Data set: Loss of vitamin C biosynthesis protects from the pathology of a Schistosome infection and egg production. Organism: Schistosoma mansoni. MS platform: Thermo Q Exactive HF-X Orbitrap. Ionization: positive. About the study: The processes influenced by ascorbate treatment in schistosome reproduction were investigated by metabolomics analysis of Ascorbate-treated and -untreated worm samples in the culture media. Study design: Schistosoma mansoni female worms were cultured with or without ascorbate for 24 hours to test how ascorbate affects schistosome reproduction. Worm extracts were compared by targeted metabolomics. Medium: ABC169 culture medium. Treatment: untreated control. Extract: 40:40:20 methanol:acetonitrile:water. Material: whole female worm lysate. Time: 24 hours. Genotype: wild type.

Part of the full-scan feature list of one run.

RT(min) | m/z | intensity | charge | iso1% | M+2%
1.23 | 166.088 | 5.8e6 | - | - | -
1.23 | 316.220 | 4.1e6 | - | - | -
1.23 | 754.536 | 3.8e6 | 1 | 46 | -
1.23 | 768.586 | 3.5e6 | 1 | 63 | -
1.23 | 272.185 | 3.1e6 | - | - | -
1.23 | 169.085 | 2.9e6 | - | - | -
1.25 | 810.599 | 9.2e7 | - | - | -
1.25 | 760.583 | 7.8e7 | 1 | 46 | 10
1.25 | 786.599 | 2.9e7 | 1 | 40 | -
1.25 | 732.551 | 2.2e7 | 1 | 50 | -
1.25 | 288.289 | 2.1e7 | 1 | 14 | -
1.25 | 759.570 | 1.2e7 | - | - | -
1.25 | 216.122 | 1.2e7 | 1 | 10 | -
1.25 | 788.614 | 1.2e7 | 1 | 51 | 15
1.25 | 812.608 | 1.2e7 | 1 | 28 | -
1.25 | 734.568 | 1.0e7 | - | - | -
1.25 | 706.536 | 7.5e6 | 1 | 39 | -
1.25 | 485.357 | 6.6e6 | - | - | -
1.25 | 166.089 | 6.5e6 | - | - | -
1.25 | 316.320 | 6.0e6 | - | - | -
1.25 | 746.603 | 5.8e6 | 1 | 45 | -
1.25 | 744.588 | 5.2e6 | 1 | 51 | -
1.25 | 316.222 | 4.8e6 | - | - | -
1.25 | 746.568 | 4.5e6 | 1 | 60 | -
1.25 | 772.619 | 4.5e6 | 1 | 48 | -
1.25 | 186.112 | 4.2e6 | - | - | -
1.25 | 216.101 | 4.0e6 | - | - | -
1.25 | 770.605 | 3.2e6 | 1 | 44 | -
1.27 | 138.055 | 4.6e7 | 1 | 4 | -
1.27 | 701.556 | 1.5e7 | 1 | 46 | -
1.27 | 132.101 | 6.9e6 | - | - | -
1.27 | 184.073 | 5.9e6 | - | - | -
1.27 | 258.278 | 5.5e6 | - | - | -
1.27 | 703.573 | 5.1e6 | 1 | 56 | -
1.27 | 476.305 | 5.0e6 | - | - | -
1.27 | 367.164 | 4.9e6 | - | - | -
1.27 | 142.122 | 4.4e6 | - | - | -
1.27 | 755.605 | 4.4e6 | 1 | 51 | -
1.27 | 432.278 | 4.3e6 | - | - | -
1.27 | 564.357 | 4.0e6 | - | - | -
